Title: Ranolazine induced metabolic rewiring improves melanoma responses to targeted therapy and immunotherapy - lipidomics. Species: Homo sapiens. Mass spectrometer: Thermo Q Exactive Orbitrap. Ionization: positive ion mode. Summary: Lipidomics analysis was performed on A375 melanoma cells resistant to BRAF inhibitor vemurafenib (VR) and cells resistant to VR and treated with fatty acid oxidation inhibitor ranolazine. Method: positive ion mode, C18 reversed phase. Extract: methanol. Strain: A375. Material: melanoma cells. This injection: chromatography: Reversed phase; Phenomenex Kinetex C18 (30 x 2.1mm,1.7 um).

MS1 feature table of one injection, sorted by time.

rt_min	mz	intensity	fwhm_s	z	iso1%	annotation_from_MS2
2.72	1488.0976	8.5e5	5	1	87	C82H157N2O16P2+
2.72	1263.8293	7.6e5	5	1	59
2.72	828.6215	6.8e5	5	1	70
2.72	765.5599	5.3e5	5	-	-
2.72	1476.0979	3.7e5	5	1	83
2.74	758.5687	1.2e8	5	1	47	C42H81NO8P+
2.74	782.5685	4.1e7	5	1	50
2.74	816.6217	1.5e7	5	1	49
2.74	720.5534	1.2e7	6	1	45	PC 31:0, C39H78NO8P [M+H]+
2.74	832.5841	9.8e6	5	1	53
2.74	840.6213	5.7e6	5	1	52
2.74	1490.1145	3.4e6	5	1	83
2.74	761.5782	2.8e6	5	-	-
2.74	717.5904	1.8e6	5	-	-
2.74	778.6061	1.5e6	5	1	42
2.74	890.6371	1.5e6	4	1	50
2.74	875.6840	1.1e6	6	1	52
2.74	700.5721	1.0e6	5	-	-	HexCer 34:1;O2, C40H77NO8 [M+H]+
2.74	1478.1126	8.0e5	8	1	93
2.74	889.6993	6.9e5	8	1	61
2.74	1452.0976	4.8e5	5	1	66
2.74	899.6834	4.1e5	6	1	46
2.74	752.5585	4.1e5	5	-	-
2.74	752.5215	3.6e5	8	1	56
2.76	808.5838	4.9e7	5	1	50
2.76	866.6370	6.4e6	5	1	50
2.76	764.5218	2.6e6	8	1	48	C41H76NNaO8P+
2.76	692.5578	1.2e6	5	1	36	C38H79NO7P+
2.76	858.5993	1.1e6	6	1	61	PC 42:8, C50H84NO8P [M+H]+
2.76	690.5066	1.1e6	5	1	36
2.76	690.5426	9.9e5	5	1	36
2.76	925.6992	5.4e5	5	1	70
2.76	939.7142	3.8e5	6	1	52
2.79	784.5836	4.2e7	5	1	49
2.79	746.5688	2.8e7	5	1	46
2.79	834.5994	1.0e7	11	1	57	PC 40:6, C48H84NO8P [M+H]+
2.79	842.6366	5.0e6	5	1	47
2.79	716.5223	3.3e6	6	1	48	C39H75NO8P+
2.79	790.5375	3.2e6	8	1	50
2.79	804.6215	3.0e6	5	1	51
2.79	740.5223	2.8e6	5	1	46
2.79	892.6526	1.4e6	5	1	59
2.79	722.5120	9.4e5	5	1	46	C41H73NO7P+
2.79	884.6153	6.5e5	8	1	54
2.79	901.6991	5.1e5	6	1	55
2.79	915.7137	3.6e5	5	-	-
2.81	772.5843	2.0e7	6	1	49	C43H82NO8P [M+H]+
2.81	766.5375	1.0e7	6	1	49
2.81	731.6058	7.9e6	11	1	46
2.81	766.5739	7.4e6	5	1	49
2.81	792.6218	6.2e6	5	1	47
2.81	742.5375	4.1e6	10	1	47	C39H78NNaO8P+
2.81	716.5585	1.8e6	11	1	45
2.81	830.6369	1.8e6	5	1	46
2.81	1468.1290	1.4e6	4	-	-
2.81	890.6532	8.4e5	4	1	44
2.81	1467.1177	8.1e5	6	-	-
2.81	1265.8445	7.4e5	6	1	66
2.81	851.6831	7.0e5	5	1	51
2.81	816.5881	5.9e5	11	1	59
2.81	1480.1310	5.3e5	16	1	66
2.81	865.6967	4.6e5	12	1	61
2.83	734.5688	8.2e7	10	1	44
2.83	748.5287	7.5e6	10	1	50
2.83	792.5892	5.1e6	10	1	52
2.83	768.5881	4.3e6	11	1	45	PC O-36:4, C44H82NO7P [M+H]+
2.83	1494.1452	3.2e6	5	1	83
2.83	822.5993	1.9e6	10	1	55	C47H85NO8P+
2.83	1492.1299	1.9e6	5	1	80
2.83	742.5739	1.0e6	11	1	44
2.83	674.5121	4.2e5	5	1	36
2.85	760.5844	2.0e8	10	1	47	C42H82NO8P [M+H]+
2.85	724.5273	1.5e7	10	1	47	C41H75NO7P+
2.85	818.6375	1.0e7	11	1	52
2.85	774.5442	3.0e6	10	1	53	C45H77NO7P+
2.85	798.5987	2.5e6	12	1	47
2.85	1484.1036	1.1e6	4	1	80
2.85	877.7000	9.8e5	11	1	69
2.85	891.7148	7.1e5	12	-	-
2.85	692.5219	6.5e5	9	-	-
2.87	786.5998	1.2e8	10	1	49
2.87	810.5995	3.2e7	10	1	49	PC 38:4, C46H84NO8P [M+H]+
2.87	750.5428	1.7e7	9	1	47
2.87	844.6531	5.7e6	11	1	52
2.87	700.5282	8.4e5	10	-	-
2.87	903.7159	8.2e5	11	1	55
2.87	860.6151	8.2e5	14	1	58
2.87	886.6297	7.6e5	6	1	52
2.87	536.1655	5.7e5	10	-	-
2.87	917.7316	4.0e5	9	1	56
2.89	718.5380	1.3e7	10	1	42
2.89	748.5835	1.3e7	11	1	46
2.89	836.6152	1.2e7	10	1	55
2.89	718.5741	8.3e6	10	1	43
2.89	792.5527	7.8e6	6	1	46
2.89	862.6313	2.4e6	10	1	54	PC 42:6, C50H88NO8P [M+H]+
2.89	868.6523	2.0e6	11	1	48
2.89	824.6145	1.4e6	11	1	44	C47H87NO8P+
2.89	762.5427	1.2e6	6	1	42
2.89	809.6478	9.1e5	7	-	-
